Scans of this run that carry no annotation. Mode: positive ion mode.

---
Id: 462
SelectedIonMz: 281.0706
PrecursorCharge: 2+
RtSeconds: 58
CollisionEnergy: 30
mz_array: [73.0292, 85.0290, 97.0292, 127.0391, 155.0289, 161.0286, 170.0338, 177.0076, 182.0333, 189.0074, 191.0388, 192.0473, 200.0444, 219.0176]
intensity_array: [31, 78, 27, 31, 50, 37, 24, 25, 44, 28, 100, 25, 59, 54]

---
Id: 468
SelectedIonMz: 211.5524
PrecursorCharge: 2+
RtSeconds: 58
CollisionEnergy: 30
mz_array: [57.0344, 73.0292, 85.0290, 97.0292, 119.0181, 127.0392, 140.0231, 146.0233, 152.0233, 155.0284, 161.0286, 170.9967, 189.0068, 219.0177]
intensity_array: [46, 68, 99, 52, 37, 40, 44, 52, 44, 50, 54, 50, 100, 41]

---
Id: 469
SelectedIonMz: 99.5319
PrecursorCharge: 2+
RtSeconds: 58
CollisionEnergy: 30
mz_array: [53.0395, 54.0348, 55.0188, 56.9657, 57.0457, 67.5107, 69.0344, 71.0500, 72.0451, 76.5160, 83.0136, 85.5209, 88.0240, 116.9950]
intensity_array: [19, 23, 28, 90, 32, 34, 65, 72, 36, 71, 54, 22, 44, 100]

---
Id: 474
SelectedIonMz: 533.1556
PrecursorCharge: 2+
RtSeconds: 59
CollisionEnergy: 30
mz_array: [85.0292, 127.0391, 145.0499, 182.0340, 191.0388, 191.5406, 200.0445, 200.5460, 209.0501, 272.0663, 279.0384, 281.0712, 281.5727, 441.0923]
intensity_array: [23, 17, 14, 17, 75, 10, 100, 12, 19, 29, 16, 69, 15, 10]

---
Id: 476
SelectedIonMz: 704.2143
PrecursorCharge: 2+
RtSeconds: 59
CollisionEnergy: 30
mz_array: [127.0391, 145.0499, 182.0334, 191.0387, 200.0445, 200.5460, 209.0502, 272.0662, 272.5672, 279.0384, 281.0712, 281.5728, 362.0970, 441.0923]
intensity_array: [7, 7, 6, 32, 44, 5, 8, 33, 6, 6, 100, 19, 12, 10]

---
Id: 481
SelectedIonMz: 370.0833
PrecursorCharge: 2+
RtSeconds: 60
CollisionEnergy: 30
mz_array: [69.0345, 85.0290, 97.0292, 127.0392, 145.0500, 186.9690, 216.9794, 234.9902, 277.0006, 278.0037, 279.0020, 289.0016, 295.0119, 307.0117]
intensity_array: [28, 100, 26, 63, 31, 7, 11, 18, 100, 12, 11, 11, 23, 22]

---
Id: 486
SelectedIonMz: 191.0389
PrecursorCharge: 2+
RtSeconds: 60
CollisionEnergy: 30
mz_array: [57.0344, 73.0294, 85.0290, 97.0291, 119.0180, 128.9512, 140.0237, 146.0271, 146.9618, 146.9971, 170.9966, 177.0077, 189.0072, 219.0174]
intensity_array: [66, 84, 100, 67, 62, 46, 53, 70, 66, 54, 49, 57, 86, 44]

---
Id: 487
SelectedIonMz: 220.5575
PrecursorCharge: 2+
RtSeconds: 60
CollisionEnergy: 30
mz_array: [57.0344, 69.0344, 73.0294, 85.0292, 97.0291, 104.1074, 127.0393, 146.0234, 152.0235, 155.0290, 161.0290, 170.9966, 186.9695, 189.0068]
intensity_array: [10, 8, 16, 36, 15, 100, 12, 7, 7, 11, 11, 6, 9, 12]

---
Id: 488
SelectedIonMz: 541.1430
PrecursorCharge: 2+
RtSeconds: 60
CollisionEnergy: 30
mz_array: [85.0292, 97.0291, 127.0394, 145.0498, 234.9905, 277.0016, 278.0041, 279.0023, 289.0009, 295.0117, 307.0113, 308.0139, 337.0216, 397.0442]
intensity_array: [100, 22, 82, 58, 11, 100, 11, 9, 14, 32, 44, 7, 10, 37]

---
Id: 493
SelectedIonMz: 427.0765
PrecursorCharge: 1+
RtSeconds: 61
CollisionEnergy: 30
mz_array: [136.0621, 170.9966, 177.0078, 189.0074, 200.9323, 201.0074, 219.0176, 237.0278, 243.0181, 261.0281, 279.0383, 291.0398, 321.0483, 348.0698]
intensity_array: [100, 10, 9, 18, 7, 16, 16, 11, 18, 64, 44, 10, 7, 7]

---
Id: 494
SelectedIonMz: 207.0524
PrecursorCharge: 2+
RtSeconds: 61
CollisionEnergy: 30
mz_array: [57.0344, 73.0291, 81.0344, 85.0290, 97.0292, 104.1076, 109.0288, 127.0394, 140.0230, 146.0233, 155.0286, 170.9960, 177.0075, 189.0065]
intensity_array: [16, 33, 37, 44, 23, 26, 100, 27, 17, 18, 25, 20, 17, 32]

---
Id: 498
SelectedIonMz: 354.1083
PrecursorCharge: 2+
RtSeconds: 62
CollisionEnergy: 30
mz_array: [69.0343, 73.0292, 85.0292, 97.0290, 127.0390, 145.0499, 174.0455, 183.0508, 192.0560, 203.0407, 245.0515, 246.0524, 263.0614, 365.0920]
intensity_array: [25, 19, 100, 23, 71, 27, 18, 37, 20, 25, 82, 15, 33, 23]

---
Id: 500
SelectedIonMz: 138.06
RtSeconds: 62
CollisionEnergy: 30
mz_array: [84.9605, 90.9484, 94.0656, 110.0605, 111.0239]
intensity_array: [100, 18, 89, 79, 20]

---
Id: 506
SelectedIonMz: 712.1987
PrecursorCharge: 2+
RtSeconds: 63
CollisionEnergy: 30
mz_array: [127.0391, 145.0499, 163.0603, 234.9903, 277.0006, 289.0020, 295.0117, 307.0115, 325.0231, 337.0226, 355.0319, 397.0445, 398.0465, 399.0427]
intensity_array: [95, 91, 8, 8, 89, 13, 39, 55, 14, 18, 13, 100, 13, 12]

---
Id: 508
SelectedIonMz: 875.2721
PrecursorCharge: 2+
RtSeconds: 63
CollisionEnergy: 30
mz_array: [191.0386, 200.0444, 272.0661, 281.0700, 281.5727, 362.0971, 362.5995, 441.0919]
intensity_array: [15, 20, 29, 100, 14, 37, 7, 7]

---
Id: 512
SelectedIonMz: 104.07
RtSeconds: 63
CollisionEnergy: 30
mz_array: [58.0659, 60.0817]
intensity_array: [12, 100]

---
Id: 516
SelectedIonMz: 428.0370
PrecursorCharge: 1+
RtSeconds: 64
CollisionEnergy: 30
mz_array: [136.0621, 261.0278, 279.0384, 348.0707]
intensity_array: [100, 6, 4, 5]

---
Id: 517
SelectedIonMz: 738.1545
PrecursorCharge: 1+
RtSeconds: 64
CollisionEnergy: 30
mz_array: [227.9708, 233.9835, 234.9891, 275.9928, 277.0003, 289.0020, 294.0032, 306.0039, 307.0114]
intensity_array: [6, 11, 6, 100, 50, 6, 22, 9, 8]

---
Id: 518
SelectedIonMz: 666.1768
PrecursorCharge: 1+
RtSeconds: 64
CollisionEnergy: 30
mz_array: [112.0512]
intensity_array: [100]

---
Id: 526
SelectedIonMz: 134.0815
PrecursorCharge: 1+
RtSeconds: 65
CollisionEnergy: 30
mz_array: [56.0504, 71.0136, 73.0292, 74.0245, 74.0608, 84.9605, 88.0400, 88.0766, 89.0241, 93.0744, 116.0712, 134.0811]
intensity_array: [19, 8, 4, 27, 100, 5, 17, 4, 4, 10, 6, 10]

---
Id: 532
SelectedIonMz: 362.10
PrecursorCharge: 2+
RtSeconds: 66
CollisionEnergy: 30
mz_array: [69.0343, 85.0291, 97.0290, 127.0392, 128.0427, 145.0499, 182.0334, 191.0388, 191.5405, 200.0445, 209.0502, 219.0174, 261.0279, 279.0383]
intensity_array: [14, 58, 18, 40, 13, 29, 35, 100, 14, 100, 18, 15, 21, 20]

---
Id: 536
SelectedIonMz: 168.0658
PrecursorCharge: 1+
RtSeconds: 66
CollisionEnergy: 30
mz_array: [69.0345, 84.9605, 90.9482, 102.9710, 122.9843, 123.9458, 127.0391, 130.9819, 144.9978, 145.9981, 149.9609, 150.9795, 152.0343, 168.0663]
intensity_array: [64, 39, 7, 14, 9, 12, 53, 35, 100, 10, 7, 21, 14, 11]

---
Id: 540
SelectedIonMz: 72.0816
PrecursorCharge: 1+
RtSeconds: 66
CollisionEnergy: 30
mz_array: [55.0552, 56.0504, 57.0582, 72.0816]
intensity_array: [100, 5, 29, 49]

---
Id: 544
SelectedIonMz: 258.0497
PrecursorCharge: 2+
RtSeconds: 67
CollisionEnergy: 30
mz_array: [69.0344, 73.0292, 85.0290, 97.0292, 127.0392, 128.0233, 154.0209, 161.0283, 182.0337, 189.0074, 191.0389, 208.9971, 232.9965, 251.0078]
intensity_array: [32, 32, 100, 52, 40, 24, 31, 28, 24, 24, 31, 41, 62, 53]

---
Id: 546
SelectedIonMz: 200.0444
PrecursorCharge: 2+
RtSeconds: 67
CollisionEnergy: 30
mz_array: [57.0344, 69.0344, 73.0292, 85.0292, 97.0292, 119.0182, 136.0620, 140.0236, 146.0231, 155.0290, 155.9745, 170.9963, 177.9567, 189.0074]
intensity_array: [39, 33, 60, 100, 43, 33, 35, 40, 38, 43, 50, 50, 31, 94]

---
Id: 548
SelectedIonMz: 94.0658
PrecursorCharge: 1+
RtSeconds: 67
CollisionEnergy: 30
mz_array: [53.0394, 56.9657, 67.0553, 77.0393, 94.0656]
intensity_array: [2, 14, 14, 2, 100]

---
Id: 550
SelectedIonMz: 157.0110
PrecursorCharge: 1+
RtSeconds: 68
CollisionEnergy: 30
mz_array: [70.9425, 72.0816, 79.0212, 84.0813, 89.1078, 110.0718, 111.9685, 157.0105]
intensity_array: [9, 19, 8, 15, 16, 14, 8, 100]

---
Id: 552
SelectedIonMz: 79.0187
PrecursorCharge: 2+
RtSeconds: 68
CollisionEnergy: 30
mz_array: [56.9658, 58.5055, 60.0452, 67.5107, 76.5159, 85.5211, 88.0240]
intensity_array: [100, 4, 9, 29, 43, 7, 4]

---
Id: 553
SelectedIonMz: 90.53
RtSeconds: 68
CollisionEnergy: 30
mz_array: [56.9657, 74.9759, 79.0187, 88.0240]
intensity_array: [100, 4, 11, 15]

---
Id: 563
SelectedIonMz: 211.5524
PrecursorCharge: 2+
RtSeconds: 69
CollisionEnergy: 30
mz_array: [57.0345, 73.0292, 85.0290, 97.0292, 125.0192, 140.0234, 146.0236, 150.9985, 161.0287, 170.9963, 189.0070, 197.0032, 201.0074, 219.0184]
intensity_array: [50, 85, 95, 60, 52, 48, 45, 59, 47, 52, 100, 38, 40, 44]

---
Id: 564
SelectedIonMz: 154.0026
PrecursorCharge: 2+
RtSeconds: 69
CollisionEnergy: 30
mz_array: [56.9658, 91.0053, 100.0107, 100.9914, 104.0131, 105.0026, 114.0080, 114.5098, 117.0025, 126.0076, 130.9820, 162.9921, 190.9859, 208.9971]
intensity_array: [26, 41, 23, 8, 12, 30, 100, 7, 15, 23, 13, 6, 7, 11]

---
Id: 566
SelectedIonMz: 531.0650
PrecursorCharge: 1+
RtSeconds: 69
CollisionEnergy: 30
mz_array: [174.9693, 186.9688, 198.9686, 210.9696, 216.9797, 234.9905, 248.9698, 275.9926, 277.0017, 278.0029, 289.0013, 307.0106]
intensity_array: [4, 7, 9, 4, 14, 11, 6, 5, 100, 6, 8, 5]

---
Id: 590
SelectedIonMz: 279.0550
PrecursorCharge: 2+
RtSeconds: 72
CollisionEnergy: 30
mz_array: [69.0344, 73.0292, 85.0290, 97.0292, 127.0391, 153.0132, 189.0067, 189.0235, 190.9866, 198.0284, 214.9866, 218.0666, 232.9966, 251.0065]
intensity_array: [35, 41, 92, 60, 32, 34, 32, 53, 46, 43, 30, 46, 100, 31]

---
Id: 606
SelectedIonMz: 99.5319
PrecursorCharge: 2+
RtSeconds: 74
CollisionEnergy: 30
mz_array: [55.0188, 56.9657, 57.0457, 67.5107, 69.0344, 71.0501, 72.0451, 76.5160, 79.0186, 83.0136, 85.5211, 88.0239, 97.0083, 116.9950]
intensity_array: [17, 100, 16, 38, 12, 20, 35, 69, 25, 32, 27, 44, 70, 12]

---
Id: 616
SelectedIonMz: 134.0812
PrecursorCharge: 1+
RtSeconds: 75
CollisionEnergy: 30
mz_array: [56.0504, 56.9656, 70.0659, 71.0133, 74.0244, 74.0607, 88.0396, 88.0763, 88.9528, 97.0081, 106.0864, 116.0710, 116.9666, 134.0809]
intensity_array: [18, 8, 4, 7, 26, 100, 19, 6, 10, 10, 5, 10, 8, 8]

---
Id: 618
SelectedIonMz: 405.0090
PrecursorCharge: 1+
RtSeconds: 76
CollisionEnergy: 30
mz_array: [97.0289, 113.0348, 136.0617]
intensity_array: [100, 4, 4]

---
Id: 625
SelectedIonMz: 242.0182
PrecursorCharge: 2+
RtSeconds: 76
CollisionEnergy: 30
mz_array: [85.0291, 95.0132, 97.0290, 104.1072, 126.0079, 129.0187, 135.0127, 141.0182, 152.0318, 170.9772, 190.9618, 190.9860, 196.9558, 208.9970]
intensity_array: [36, 78, 15, 15, 13, 13, 29, 45, 12, 26, 12, 37, 64, 100]

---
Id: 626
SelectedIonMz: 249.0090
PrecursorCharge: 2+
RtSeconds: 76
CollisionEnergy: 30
mz_array: [73.0290, 97.0289, 113.0350, 120.0655, 132.9579, 140.0046, 150.9689, 158.9932, 172.9526, 190.9631, 208.9960, 219.9669, 268.9726, 270.9523]
intensity_array: [9, 26, 100, 6, 9, 6, 15, 9, 25, 19, 24, 16, 6, 9]

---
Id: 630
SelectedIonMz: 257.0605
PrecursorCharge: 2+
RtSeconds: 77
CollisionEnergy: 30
mz_array: [73.0293, 85.0292, 97.0295, 124.0402, 146.0237, 155.0287, 161.0286, 167.0284, 176.0341, 182.0340, 189.0078, 191.0390, 219.0195, 226.9668]
intensity_array: [100, 46, 33, 87, 28, 48, 35, 32, 57, 47, 39, 69, 38, 30]

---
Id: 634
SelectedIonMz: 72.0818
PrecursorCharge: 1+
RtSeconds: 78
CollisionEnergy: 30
mz_array: [55.0551, 57.0581, 72.0814]
intensity_array: [100, 29, 59]

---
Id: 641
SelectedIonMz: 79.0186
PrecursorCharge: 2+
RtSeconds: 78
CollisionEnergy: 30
mz_array: [56.9657, 63.9986, 67.5105, 76.5158, 79.0221, 85.5210, 88.0237]
intensity_array: [100, 5, 32, 45, 5, 6, 4]

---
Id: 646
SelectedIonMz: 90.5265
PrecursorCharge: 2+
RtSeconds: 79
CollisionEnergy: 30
mz_array: [56.9657, 67.5106, 76.5158, 79.0184, 85.5210, 88.0238]
intensity_array: [100, 24, 47, 9, 12, 16]

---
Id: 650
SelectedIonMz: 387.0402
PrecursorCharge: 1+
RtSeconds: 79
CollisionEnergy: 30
mz_array: [89.8975, 97.0290, 136.0620, 182.9767, 189.0137, 194.9789, 207.0225, 236.9728, 242.9970, 243.9979, 256.9790, 266.9986, 272.9873, 321.0066]
intensity_array: [7, 50, 14, 17, 12, 10, 8, 11, 16, 9, 100, 10, 31, 10]

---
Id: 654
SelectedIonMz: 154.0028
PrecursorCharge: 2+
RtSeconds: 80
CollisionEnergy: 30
mz_array: [55.9352, 56.9657, 90.9485, 91.0054, 97.0082, 99.0038, 105.0028, 108.9587, 114.0080, 125.0029, 125.9614, 130.9821, 135.9456, 136.9538]
intensity_array: [54, 38, 78, 43, 33, 57, 35, 46, 100, 27, 60, 76, 68, 50]

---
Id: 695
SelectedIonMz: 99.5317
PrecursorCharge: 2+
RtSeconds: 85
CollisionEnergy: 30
mz_array: [55.0185, 56.9655, 57.0455, 67.5105, 71.0498, 72.0449, 76.5157, 78.9976, 79.0184, 83.0133, 85.5208, 88.0236, 97.0080, 116.9945]
intensity_array: [8, 100, 11, 35, 13, 20, 59, 9, 25, 15, 23, 41, 60, 8]

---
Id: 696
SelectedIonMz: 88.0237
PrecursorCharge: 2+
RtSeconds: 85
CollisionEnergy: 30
mz_array: [56.9656, 60.0450, 67.5105, 70.0657, 76.5157, 79.0184, 85.5208, 88.0237]
intensity_array: [100, 4, 28, 6, 51, 7, 15, 14]

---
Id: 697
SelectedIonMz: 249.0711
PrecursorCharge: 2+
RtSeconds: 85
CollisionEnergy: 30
mz_array: [71.7866, 73.0289, 84.9599, 85.0285, 97.0288, 113.0348, 136.0610, 177.0072, 192.9088, 203.0402, 208.9970, 230.9097, 245.0499, 366.9847]
intensity_array: [14, 100, 15, 13, 50, 68, 15, 19, 14, 17, 13, 15, 45, 13]

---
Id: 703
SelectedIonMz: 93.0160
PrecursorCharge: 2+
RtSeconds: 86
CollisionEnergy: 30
mz_array: [53.0393, 56.9656, 57.0345, 60.9584, 69.5073, 75.0266, 76.5159, 78.5123, 84.9604, 87.5181, 91.0102, 95.0497, 102.9705, 105.0451]
intensity_array: [5, 100, 5, 43, 26, 6, 6, 20, 43, 5, 5, 27, 7, 6]

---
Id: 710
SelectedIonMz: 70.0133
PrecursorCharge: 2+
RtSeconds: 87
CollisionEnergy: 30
mz_array: [56.9657, 67.5107, 76.5158, 83.6490]
intensity_array: [100, 14, 34, 6]

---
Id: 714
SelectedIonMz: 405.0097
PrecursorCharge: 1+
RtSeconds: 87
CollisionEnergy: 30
mz_array: [97.0291]
intensity_array: [100]

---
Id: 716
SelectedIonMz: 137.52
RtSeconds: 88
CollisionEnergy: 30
mz_array: [56.9431, 56.9656, 72.9378, 74.9535, 90.9485, 95.0133, 108.9587, 114.9713, 116.9667, 118.9429]
intensity_array: [12, 16, 25, 10, 100, 4, 48, 19, 7, 16]

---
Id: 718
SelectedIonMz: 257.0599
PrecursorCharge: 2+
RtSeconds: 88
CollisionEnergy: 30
mz_array: [73.0292, 85.0292, 140.0234, 146.0234, 155.0290, 161.0285, 167.0288, 176.0335, 182.0334, 185.0392, 189.0073, 191.0389, 200.0445, 219.0180]
intensity_array: [100, 24, 22, 21, 44, 27, 32, 57, 32, 38, 24, 65, 20, 28]

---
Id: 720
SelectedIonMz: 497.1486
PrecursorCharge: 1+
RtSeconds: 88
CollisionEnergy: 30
mz_array: [203.0533, 317.0849, 335.0950, 336.0986, 497.1491]
intensity_array: [4, 9, 100, 5, 26]

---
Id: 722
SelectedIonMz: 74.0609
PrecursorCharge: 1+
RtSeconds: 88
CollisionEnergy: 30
mz_array: [56.0505, 56.9657, 57.0344, 58.0296, 58.0378, 74.0608]
intensity_array: [25, 19, 28, 5, 1, 100]

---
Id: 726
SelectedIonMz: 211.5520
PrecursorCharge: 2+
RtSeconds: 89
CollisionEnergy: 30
mz_array: [57.0344, 73.0291, 85.0289, 97.0286, 119.0605, 146.0224, 152.0237, 155.0280, 161.0290, 166.0841, 188.9248, 189.0063, 193.9297, 194.9868]
intensity_array: [22, 18, 49, 48, 19, 22, 16, 18, 18, 100, 63, 79, 22, 20]

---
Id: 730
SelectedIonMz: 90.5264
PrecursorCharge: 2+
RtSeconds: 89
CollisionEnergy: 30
mz_array: [56.9656, 67.5104, 76.5157, 79.0183, 85.5208, 88.0237]
intensity_array: [100, 28, 54, 7, 12, 15]

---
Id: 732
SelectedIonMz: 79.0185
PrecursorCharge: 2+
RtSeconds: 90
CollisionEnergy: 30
mz_array: [56.9656, 67.5104, 76.5157, 85.5208]
intensity_array: [100, 30, 43, 8]

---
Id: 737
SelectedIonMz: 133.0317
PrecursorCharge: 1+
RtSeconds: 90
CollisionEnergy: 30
mz_array: [57.0343, 58.9959, 61.0116, 74.0245, 85.0115, 85.0290, 87.0269, 105.0006, 105.0375, 133.0321]
intensity_array: [5, 6, 61, 8, 5, 14, 100, 6, 6, 45]

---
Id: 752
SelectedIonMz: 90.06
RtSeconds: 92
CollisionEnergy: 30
mz_array: [56.9657, 72.0815, 79.0185, 88.0238]
intensity_array: [100, 5, 9, 16]

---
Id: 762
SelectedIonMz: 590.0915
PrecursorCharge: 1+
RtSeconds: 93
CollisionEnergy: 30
mz_array: [136.0622, 348.0720]
intensity_array: [100, 15]

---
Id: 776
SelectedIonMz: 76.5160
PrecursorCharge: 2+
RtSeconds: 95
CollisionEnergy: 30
mz_array: [56.9657, 58.0296, 60.0452, 67.5107, 76.5161, 85.5211]
intensity_array: [100, 15, 5, 13, 18, 9]

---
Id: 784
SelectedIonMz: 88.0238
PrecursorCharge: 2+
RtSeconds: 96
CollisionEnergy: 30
mz_array: [56.9657, 60.0452, 67.5106, 70.0658, 76.5158, 79.0185, 85.5210, 88.0238]
intensity_array: [100, 5, 22, 7, 42, 6, 19, 15]

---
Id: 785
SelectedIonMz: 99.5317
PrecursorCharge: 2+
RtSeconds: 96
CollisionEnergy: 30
mz_array: [55.0187, 56.9656, 57.0456, 67.5106, 71.0498, 72.0450, 76.5159, 78.9979, 79.0185, 83.0135, 85.5210, 88.0238, 97.0082, 116.9948]
intensity_array: [6, 100, 8, 31, 11, 17, 62, 10, 19, 13, 21, 37, 70, 6]

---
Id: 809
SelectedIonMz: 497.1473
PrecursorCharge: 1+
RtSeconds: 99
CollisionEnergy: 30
mz_array: [317.0844, 335.0940, 336.0969, 497.1485]
intensity_array: [7, 100, 6, 25]

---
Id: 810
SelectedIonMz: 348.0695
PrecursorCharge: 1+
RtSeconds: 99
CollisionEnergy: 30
mz_array: [97.0289, 136.0617]
intensity_array: [5, 100]

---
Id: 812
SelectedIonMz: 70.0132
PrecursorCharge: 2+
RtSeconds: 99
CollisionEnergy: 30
mz_array: [51.8022, 56.9655, 67.5105, 67.6635, 74.8868, 76.5157, 89.9655, 101.5473, 127.0083, 137.2331]
intensity_array: [5, 100, 28, 5, 5, 34, 6, 5, 6, 6]

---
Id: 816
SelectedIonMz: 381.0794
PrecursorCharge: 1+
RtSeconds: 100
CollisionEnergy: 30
mz_array: [56.0206, 111.9914, 136.0614, 140.1691, 172.9529, 183.8273, 190.9636, 266.3211, 268.9735, 284.9825]
intensity_array: [45, 49, 100, 45, 77, 55, 66, 47, 67, 66]

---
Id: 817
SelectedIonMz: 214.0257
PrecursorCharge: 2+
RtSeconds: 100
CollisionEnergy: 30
mz_array: [84.9605, 97.0290, 136.0618, 141.0002, 154.9415, 158.0270, 172.9529, 190.9636, 191.9715, 194.9437, 195.9686, 196.9359, 271.9856, 289.9966]
intensity_array: [8, 65, 100, 16, 17, 9, 82, 68, 16, 7, 6, 17, 8, 19]

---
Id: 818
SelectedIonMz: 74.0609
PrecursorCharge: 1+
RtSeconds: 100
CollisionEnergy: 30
mz_array: [51.1308, 55.0552, 56.0504, 56.9432, 56.9657, 57.0344, 57.0706, 58.0296, 74.0607]
intensity_array: [1, 8, 27, 1, 22, 27, 2, 4, 100]

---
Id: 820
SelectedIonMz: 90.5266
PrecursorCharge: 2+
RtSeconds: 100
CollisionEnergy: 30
mz_array: [56.9656, 67.5105, 76.5157, 79.0184, 85.5209, 88.0237]
intensity_array: [100, 27, 50, 9, 12, 16]

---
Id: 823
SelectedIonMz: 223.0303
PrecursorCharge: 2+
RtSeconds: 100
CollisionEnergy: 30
mz_array: [97.0288, 98.0320, 136.0617, 154.9410, 155.9740, 156.9821, 172.9524, 177.9560, 190.9628, 200.9714, 204.9276, 271.9848, 289.9959]
intensity_array: [67, 7, 100, 10, 26, 16, 56, 23, 39, 25, 8, 17, 28]

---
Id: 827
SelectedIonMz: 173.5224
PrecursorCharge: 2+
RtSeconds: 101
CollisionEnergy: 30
mz_array: [84.0451, 128.0194, 149.9608, 150.0145, 150.5198, 155.9742, 159.5253, 160.0167, 167.9715, 168.5303, 169.0221, 173.5224, 182.5278, 190.9633]
intensity_array: [22, 22, 30, 33, 35, 20, 43, 58, 33, 25, 100, 18, 20, 64]

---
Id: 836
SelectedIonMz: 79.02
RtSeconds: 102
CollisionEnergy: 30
mz_array: [56.9656, 67.5105, 76.5157]
intensity_array: [100, 35, 41]

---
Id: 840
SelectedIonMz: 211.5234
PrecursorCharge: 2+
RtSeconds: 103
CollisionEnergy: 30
mz_array: [85.0290, 94.0655, 97.0292, 136.0621, 154.9422, 161.0284, 170.9965, 172.9529, 188.9250, 189.0065, 190.9637, 193.9311, 271.9857, 289.9959]
intensity_array: [10, 9, 89, 100, 17, 8, 6, 62, 8, 20, 49, 8, 18, 28]

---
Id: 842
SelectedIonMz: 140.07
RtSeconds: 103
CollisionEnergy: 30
mz_array: [74.0972, 80.9458, 84.9605, 98.9560, 102.9709, 114.0893, 115.9706, 116.9666, 117.9663, 140.0685]
intensity_array: [28, 10, 20, 5, 6, 5, 5, 100, 7, 53]

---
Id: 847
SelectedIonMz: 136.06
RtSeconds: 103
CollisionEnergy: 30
mz_array: [55.9351, 56.9430, 72.9376, 74.9535, 90.9482, 108.9584, 116.9663, 118.9426, 125.9610, 136.0616]
intensity_array: [11, 10, 27, 9, 100, 45, 8, 15, 5, 51]

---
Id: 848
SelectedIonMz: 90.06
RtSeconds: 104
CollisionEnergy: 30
mz_array: [56.9656, 79.0184, 88.0237]
intensity_array: [100, 8, 13]

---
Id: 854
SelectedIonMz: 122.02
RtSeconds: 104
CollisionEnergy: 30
mz_array: [56.9656, 79.0186, 84.9604, 88.0239, 97.0082, 102.9707, 105.0038, 122.0196]
intensity_array: [19, 19, 100, 29, 10, 29, 14, 39]

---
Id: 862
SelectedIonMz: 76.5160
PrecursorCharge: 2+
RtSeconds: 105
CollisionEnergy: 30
mz_array: [56.9656, 58.0295, 67.5105, 76.5159]
intensity_array: [100, 15, 10, 24]

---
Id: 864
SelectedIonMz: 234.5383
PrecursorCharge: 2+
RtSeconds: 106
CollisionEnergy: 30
mz_array: [97.0289, 134.9741, 136.0619, 150.9997, 156.2880, 172.9524, 188.9238, 190.9630, 193.9995, 206.9345, 211.9404, 228.9603, 271.9852, 289.9965]
intensity_array: [55, 11, 100, 6, 7, 32, 10, 41, 6, 7, 11, 7, 13, 13]

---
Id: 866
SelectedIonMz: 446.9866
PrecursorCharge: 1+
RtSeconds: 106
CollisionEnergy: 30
mz_array: [70.0124, 136.0616, 287.9560, 303.0050, 304.9596, 401.9867]
intensity_array: [10, 100, 18, 11, 16, 18]

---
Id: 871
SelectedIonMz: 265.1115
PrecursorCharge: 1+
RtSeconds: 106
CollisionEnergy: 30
mz_array: [122.0717, 134.0323, 136.0616, 144.0480, 237.9089]
intensity_array: [100, 26, 18, 26, 5]

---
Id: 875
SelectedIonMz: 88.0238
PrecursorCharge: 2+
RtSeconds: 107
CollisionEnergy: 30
mz_array: [56.9658, 58.5053, 67.5106, 70.0660, 76.5159, 79.0187, 85.5210, 88.0239]
intensity_array: [100, 4, 34, 5, 49, 6, 12, 11]

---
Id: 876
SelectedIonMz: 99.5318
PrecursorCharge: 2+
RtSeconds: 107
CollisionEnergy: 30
mz_array: [55.0188, 56.9657, 57.0456, 67.5107, 71.0500, 72.0452, 76.5160, 78.9979, 79.0187, 83.0136, 85.5211, 88.0239, 97.0083, 97.0290]
intensity_array: [7, 100, 7, 29, 12, 21, 61, 11, 27, 15, 24, 42, 76, 7]

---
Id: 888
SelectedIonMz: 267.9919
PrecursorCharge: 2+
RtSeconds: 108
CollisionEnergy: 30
mz_array: [97.0289, 136.0619, 234.9015, 242.5102, 244.8850, 246.5032, 247.0061, 251.4926, 251.9913, 255.5102, 256.9032, 260.4966, 274.9147, 387.9074]
intensity_array: [30, 100, 8, 11, 25, 8, 7, 57, 12, 22, 12, 12, 24, 6]

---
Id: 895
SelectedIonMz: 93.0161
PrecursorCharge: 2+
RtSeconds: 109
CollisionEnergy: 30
mz_array: [56.9657, 60.9584, 64.9557, 67.5107, 69.5075, 75.0270, 78.5126, 84.9605, 90.0204, 91.0108, 95.0497, 102.9710, 105.0451, 120.9811]
intensity_array: [100, 37, 4, 4, 24, 5, 28, 47, 6, 14, 21, 16, 6, 4]

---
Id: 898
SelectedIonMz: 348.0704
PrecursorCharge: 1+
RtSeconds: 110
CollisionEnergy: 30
mz_array: [97.0291, 136.0620]
intensity_array: [6, 100]

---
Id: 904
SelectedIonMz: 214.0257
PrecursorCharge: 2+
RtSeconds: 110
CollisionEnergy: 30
mz_array: [84.9604, 97.0290, 136.0618, 137.0656, 141.0007, 143.9969, 154.9422, 172.9526, 190.9636, 191.9712, 194.9429, 196.9323, 271.9859, 289.9965]
intensity_array: [11, 63, 100, 4, 5, 4, 13, 70, 51, 5, 6, 17, 11, 26]

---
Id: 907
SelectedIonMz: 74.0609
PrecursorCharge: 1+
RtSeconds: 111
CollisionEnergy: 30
mz_array: [55.0551, 56.0504, 56.9658, 57.0344, 57.0707, 58.0297, 74.0607]
intensity_array: [2, 20, 23, 30, 2, 8, 100]

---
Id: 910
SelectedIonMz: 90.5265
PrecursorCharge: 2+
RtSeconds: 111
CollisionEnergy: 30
mz_array: [56.9657, 58.5054, 67.5106, 76.5158, 79.0185, 85.5209, 88.0238]
intensity_array: [100, 5, 33, 44, 10, 7, 13]

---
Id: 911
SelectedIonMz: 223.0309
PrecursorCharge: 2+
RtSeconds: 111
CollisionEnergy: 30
mz_array: [97.0290, 136.0619, 137.0655, 154.9415, 155.9745, 156.9824, 172.9525, 177.9558, 190.9632, 200.9720, 204.9287, 211.5230, 271.9850, 289.9966]
intensity_array: [73, 100, 6, 11, 21, 14, 47, 17, 44, 21, 8, 5, 17, 31]

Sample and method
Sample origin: Zea mays
Mass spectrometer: Thermo Q Exactive Orbitrap
Study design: Maize plants were grown under different temperature regimes (normal, hot day, hot day and hot night). Developing kernels were sampled at several days after pollination.
Sample: method: positive mode; time: 16 days after pollination; material: Maize kernel; treatment: control temperature (normal day / normal night); chromatography: Reversed phase; ACE Excel 2 C18-PFP (100 x 2.1mm, 2um)
Study: 2014 Biotron Experiment Metabolites
